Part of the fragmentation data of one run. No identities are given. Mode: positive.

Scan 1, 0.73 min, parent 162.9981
strong (>30%): 80.9451 116.9662 139.9822
medium (5-30%): 98.9556 132.0808 145.0076
weak (<5%): 69.0337 84.9597 97.0078 106.0651 117.0563 130.0651 133.0076

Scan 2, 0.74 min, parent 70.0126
strong (>30%): 56.9651 68.0496

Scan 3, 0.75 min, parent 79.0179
strong (>30%): 56.9651
medium (5-30%): 58.5049 67.5100 76.5152
weak (<5%): 53.0390 63.9980 79.0178 79.0217

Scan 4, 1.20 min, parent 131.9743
strong (>30%): 86.0965 90.9033
medium (5-30%): 99.0034 122.0193
weak (<5%): 69.0700 80.9927 87.0441 108.9141

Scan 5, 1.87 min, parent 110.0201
strong (>30%): 87.0041
medium (5-30%): 72.9371 77.9988 82.0652 96.0093
weak (<5%): 67.0418 68.0496 90.9477 92.0495

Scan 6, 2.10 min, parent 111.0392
strong (>30%): 88.0043 97.0096
medium (5-30%): 78.9988 83.0492 87.0041
weak (<5%): 55.0546 68.0497 83.0603 94.0289 98.9612

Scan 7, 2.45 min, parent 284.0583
strong (>30%): 261.0422
medium (5-30%): 72.9371 90.9477 126.9841 128.9633 187.0052 225.0211 239.1489 243.0312 284.0582
weak (<5%): 57.0702 70.9578 144.9950 176.9991 242.9443

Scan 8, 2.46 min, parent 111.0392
strong (>30%): 88.0043
medium (5-30%): 78.9990 87.0042 97.0096
weak (<5%): 55.0545 57.9351 68.0496 77.9988 83.0492 98.9614 99.0135

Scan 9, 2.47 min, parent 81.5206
strong (>30%): 53.0390 79.0543
medium (5-30%): 54.0342 62.9904

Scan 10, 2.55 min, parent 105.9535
strong (>30%): 64.9275
medium (5-30%): 60.0447
weak (<5%): 105.9539

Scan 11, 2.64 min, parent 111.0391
strong (>30%): 88.0042 97.0096
medium (5-30%): 78.9989 87.0041
weak (<5%): 57.9350 68.0495 77.9987 83.0491 83.0603 98.9613 99.0136 100.0115

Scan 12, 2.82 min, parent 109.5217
strong (>30%): 77.9988 87.0041
medium (5-30%): 72.9372 96.0093
weak (<5%): 68.9936 86.0065 90.9477

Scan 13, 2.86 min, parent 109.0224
strong (>30%): 77.0011 86.0064
medium (5-30%): 67.0544 67.9245 70.9418 74.9975 89.0079 98.0135 109.0226
weak (<5%): 65.9925 67.9957 69.0447 71.9403 81.0701 82.0650 88.9524 95.0117

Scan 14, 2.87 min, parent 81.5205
strong (>30%): 53.0390 54.0343 79.0543
medium (5-30%): 62.9904

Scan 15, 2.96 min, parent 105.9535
strong (>30%): 64.9275
medium (5-30%): 60.0447
weak (<5%): 50.9995 75.0320 88.0392 88.0757 89.0419

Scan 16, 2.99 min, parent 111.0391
strong (>30%): 88.0043 97.0097
medium (5-30%): 78.9990 87.0041 99.0134 100.0118
weak (<5%): 83.0494 83.0606 94.0290

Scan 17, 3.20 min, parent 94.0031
strong (>30%): 71.0292
medium (5-30%): 53.0389 87.0962

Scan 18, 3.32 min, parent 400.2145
strong (>30%): 121.9662 144.9822
medium (5-30%): 62.9293 103.9556 162.9688 205.0284 233.0595 259.1480
weak (<5%): 162.9816 184.0735 204.0082 219.0442 300.1744 311.2949

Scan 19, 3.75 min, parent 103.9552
strong (>30%): 60.0811 62.9292
medium (5-30%): 58.0654

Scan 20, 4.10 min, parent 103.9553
strong (>30%): 60.0811 62.9293
medium (5-30%): 58.0654

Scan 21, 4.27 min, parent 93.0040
strong (>30%): 66.0340
medium (5-30%): 91.0545

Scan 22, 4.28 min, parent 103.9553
strong (>30%): 60.0811 62.9293
medium (5-30%): 58.0654
weak (<5%): 72.9587

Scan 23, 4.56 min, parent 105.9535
strong (>30%): 64.9274
medium (5-30%): 60.0446 71.9949

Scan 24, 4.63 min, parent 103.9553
strong (>30%): 60.0811 62.9294
medium (5-30%): 58.0654
weak (<5%): 94.8627

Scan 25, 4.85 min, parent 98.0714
strong (>30%): 98.0714
medium (5-30%): 54.0342 56.0499 57.0451 71.0605 81.0449
weak (<5%): 55.0546 57.0531 68.0495 70.0653 71.0686 81.0700 83.0559

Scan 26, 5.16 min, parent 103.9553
strong (>30%): 60.0811 62.9292
medium (5-30%): 58.0653
weak (<5%): 97.9832

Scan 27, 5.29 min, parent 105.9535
strong (>30%): 64.9275
medium (5-30%): 79.0290
weak (<5%): 54.9098 60.0444

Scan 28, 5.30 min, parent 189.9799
strong (>30%): 103.9556 121.9662 144.9822 148.9960
medium (5-30%): 62.9293 64.9275 105.9538 107.9694 123.9644 125.9800 146.9804 149.0132 149.0822 150.0901 167.0065 177.0022
weak (<5%): 67.0292 80.0495 81.0448 95.0605 107.0606 108.0557 110.0714 122.0713 131.9618 148.0869 148.9534 149.9978 163.0979 167.0237 173.0823

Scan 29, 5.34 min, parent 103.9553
strong (>30%): 60.0811 62.9294
medium (5-30%): 58.0654 86.0964

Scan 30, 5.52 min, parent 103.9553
strong (>30%): 60.0811 62.9293
medium (5-30%): 58.0653
weak (<5%): 59.0731 103.9559

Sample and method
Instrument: Q Exactive
Run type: blank
Method: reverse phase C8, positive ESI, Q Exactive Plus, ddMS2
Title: Mice GIMap Large-Intestine Positive
Repository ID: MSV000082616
